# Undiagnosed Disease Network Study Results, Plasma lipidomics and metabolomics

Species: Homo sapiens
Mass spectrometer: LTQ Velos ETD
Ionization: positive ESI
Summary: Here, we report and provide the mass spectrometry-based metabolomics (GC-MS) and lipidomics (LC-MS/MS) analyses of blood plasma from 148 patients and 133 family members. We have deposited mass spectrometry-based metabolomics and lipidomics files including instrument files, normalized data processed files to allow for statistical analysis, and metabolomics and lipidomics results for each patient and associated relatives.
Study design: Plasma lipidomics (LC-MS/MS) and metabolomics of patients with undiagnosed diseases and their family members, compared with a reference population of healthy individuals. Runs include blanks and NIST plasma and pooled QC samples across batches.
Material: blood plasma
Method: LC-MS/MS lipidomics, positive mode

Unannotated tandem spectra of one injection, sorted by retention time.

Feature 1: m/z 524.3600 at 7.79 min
strong (>30%): 505.3803 506.3460
medium (5-30%): 184.0378 185.0396 186.0335 504.5361

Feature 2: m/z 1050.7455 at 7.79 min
strong (>30%): 104.1068 184.0733 522.3557 529.3989
medium (5-30%): 504.3447 511.3886 523.3584 530.4023
weak (<5%): 124.9998 185.0769 258.1100

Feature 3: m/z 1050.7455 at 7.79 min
strong (>30%): 522.3917 529.4402 625.4943 632.5382
medium (5-30%): 504.3654 511.4119 528.7424 536.3981 543.4314
weak (<5%): 523.3419 631.7466 991.7705

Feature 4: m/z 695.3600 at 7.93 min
strong (>30%): 677.7394 686.8311
medium (5-30%): 393.2957 407.2743 451.0814 467.3065 481.4286 495.3770 507.2996 509.5924 565.4083 581.3975 607.5016 635.4992 637.5999 651.5010 657.0862 659.3765 660.6535 678.6119 683.7170 687.5958

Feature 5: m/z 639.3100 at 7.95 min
strong (>30%): 583.2487
medium (5-30%): 394.0892 395.0913 526.1835 527.1861 582.2457 639.3111
weak (<5%): 337.0229 338.0269 339.0286 393.0858 471.1228 525.1829

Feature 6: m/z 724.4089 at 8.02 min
strong (>30%): 665.5551 666.5028 689.5055 705.5287 706.4894 707.5001
medium (5-30%): 295.2379 421.4495 477.3074 480.3611 492.4523 493.3116 509.3065 549.7989 594.4609 620.2568 650.5277 663.4179 675.4045 680.5599 688.4771 690.6063

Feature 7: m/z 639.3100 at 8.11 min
strong (>30%): 527.1859 583.2488
medium (5-30%): 394.0893 395.0913 526.1829 582.2455 639.3097
weak (<5%): 337.0228 338.0269 339.0300 393.0853 470.1192 471.1256

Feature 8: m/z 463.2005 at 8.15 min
strong (>30%): 257.0294
medium (5-30%): 445.3680
weak (<5%): 177.1284 179.0412 193.0778 197.0600 243.0267 353.2464 407.1537 427.4322 431.2033 444.4145

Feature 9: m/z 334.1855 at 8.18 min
strong (>30%): 101.1138 316.2037 317.1766
medium (5-30%): 99.1128 111.0959 115.0905 123.1511 125.0841 127.0929 139.1267 149.1420 155.1300 157.0062 167.1040 169.1729 171.1588 187.0173 215.1032 274.2530 276.3384 288.2330 299.2581

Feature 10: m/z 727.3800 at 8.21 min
strong (>30%): 613.2685 669.3300
medium (5-30%): 369.1829 557.2048 727.3845
weak (<5%): 123.0416 195.0995 221.1154 237.1089

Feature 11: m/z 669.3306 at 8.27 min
strong (>30%): 369.1824 557.2067 613.2694 669.3315
medium (5-30%): 181.0261 245.0937 283.1095 313.1200
weak (<5%): 189.0311 227.0469 339.1722 353.1879 383.1984 501.1434

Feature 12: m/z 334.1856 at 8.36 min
strong (>30%): 97.0586 316.1996 317.1447
medium (5-30%): 99.1350 101.0795 109.0534 113.1458 115.1137 123.0324 125.1273 139.0735 149.0782 151.1596 157.1020 167.0308 169.1592 171.0612 187.1326 215.1617 271.1533 274.2508 299.2385

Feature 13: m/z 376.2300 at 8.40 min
strong (>30%): 99.0149 157.0611 341.1727 359.1631
medium (5-30%): 97.0193 101.0575 109.1446 111.1496 113.0810 123.1253 141.0426 169.1330 171.1040 299.1719 316.2253 321.1031 331.3026 357.3473 358.3264
weak (<5%): 126.9223 137.1180 139.1609

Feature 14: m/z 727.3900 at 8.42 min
strong (>30%): 597.3208 629.3795 667.4156 669.3140 709.4088
medium (5-30%): 295.1782 325.2413 353.0958 367.1533 381.1509 383.2394 423.2341 425.3224 467.3296 481.2969 483.2123 511.2787 539.3961 639.3203 651.5280 653.5001 710.5677

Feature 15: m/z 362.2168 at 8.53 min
strong (>30%): 345.1412 362.2144
medium (5-30%): 97.0606 99.0536 101.1063 111.1434 113.0106 115.0651 123.0708 157.1437 302.1904 326.2678 327.2563 344.2782
weak (<5%): 109.1240 139.0626 141.1539 232.1967 287.1828 295.2014 317.3627 334.3461

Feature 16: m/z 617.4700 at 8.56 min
strong (>30%): 337.2466 339.3029 599.5415
medium (5-30%): 487.3268 557.4103 559.4048 598.7681 600.4484

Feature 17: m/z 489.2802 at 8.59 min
strong (>30%): 471.4070
medium (5-30%): 359.3473 429.3445 431.3147 443.4344 445.3465 453.3053 472.2582 480.8191
weak (<5%): 253.1880 265.2102 275.1989 319.2661 333.2682 347.3783 375.2151 377.2552 389.2718 391.3710 401.2199 415.2965 454.3694

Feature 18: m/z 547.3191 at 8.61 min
strong (>30%): 529.4546
medium (5-30%): 399.4194 417.3085 433.4211 459.2935 485.3766 487.2965 489.3984 493.4661 511.3586 512.2358 528.6533 530.3932
weak (<5%): 389.3436 401.2834 431.3871 447.4280 473.3027 488.3741 501.4260 503.4055 538.5187

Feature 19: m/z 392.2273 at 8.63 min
strong (>30%): 279.3446 373.3875 374.2891 375.1590
medium (5-30%): 113.0823 115.0510 123.0641 149.0452 157.0467 209.1402 235.2458 249.2388 265.1532 280.3112 293.2576 307.3051 315.1614 321.2769 329.3297 332.2264 336.3767 357.2289

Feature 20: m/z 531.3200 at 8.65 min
strong (>30%): 513.3154
medium (5-30%): 253.1762 255.0807 401.2756 443.4960 457.2068 471.2770 472.4069 473.4005 495.3862 496.3635 514.2903
weak (<5%): 269.1816 281.1139 291.2905 341.2004 343.2647 345.2755 357.2863 435.3450 469.3700 503.3677

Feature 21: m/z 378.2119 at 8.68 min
strong (>30%): 99.0149 111.1424 115.1167 157.1234 248.2655 360.3467 361.2374
medium (5-30%): 101.1377 109.1236 113.1346 123.0821 125.0985 137.1388 139.0658 141.1615 142.1477 153.0346 195.1857 265.1588 290.2761 318.2606 319.2978

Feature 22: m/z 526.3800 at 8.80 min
strong (>30%): 184.0732 185.0769
medium (5-30%): 186.0776 508.3678 526.3793
weak (<5%): 104.1067 199.1325 283.2632

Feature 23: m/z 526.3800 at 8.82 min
strong (>30%): 184.0869 185.0675 508.3743
medium (5-30%): 186.0484 507.4107 509.3546
weak (<5%): 506.4136

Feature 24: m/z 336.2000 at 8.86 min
strong (>30%): 318.1491 319.1931
medium (5-30%): 97.0737 99.1267 115.0935 123.0594 222.1393 248.1610 276.0117 300.1827 301.3198 308.3380
weak (<5%): 113.1473 121.1000 131.1007 141.0912 157.1174 178.1159 206.2518 236.2317 274.2215 278.2847

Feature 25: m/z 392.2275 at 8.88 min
strong (>30%): 373.3907 374.3352 375.1817
medium (5-30%): 97.0730 99.0353 109.0465 111.1510 113.0788 149.0593 151.2002 157.1569 195.1871 251.2217 263.2324 265.1541 279.2530 280.2595 321.3817 332.2231 333.2625 356.3099 357.2614

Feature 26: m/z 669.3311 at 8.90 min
strong (>30%): 313.1199 369.1824 557.2066 613.2693 669.3312
medium (5-30%): 181.0261 245.0937 283.1096
weak (<5%): 189.0313 227.0468 339.1724 353.1871 383.1981 501.1434

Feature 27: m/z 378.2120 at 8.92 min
strong (>30%): 97.1300 113.0956 115.1282 156.9904 360.3084 361.2256
medium (5-30%): 95.1342 101.0445 123.1272 125.1110 135.0788 141.1660 142.1283 155.1882 231.1717 248.1835 265.2964 289.3164 315.1470 318.3043 342.4029 343.2490

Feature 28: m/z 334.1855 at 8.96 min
strong (>30%): 97.1029 316.2040 317.1357
medium (5-30%): 99.1191 101.0889 113.1228 115.0371 131.0952 141.0721 149.1468 157.1637 167.0770 169.1047 171.1546 215.1944 267.2200 271.1387 274.1564 276.1168 292.2643 299.2161 306.2597

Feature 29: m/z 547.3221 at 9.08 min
strong (>30%): 104.1070 487.2798 488.2833
medium (5-30%): 146.9821 341.3055
weak (<5%): 105.1102 342.3089

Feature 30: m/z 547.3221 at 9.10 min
strong (>30%): 487.3396
medium (5-30%): 488.2595
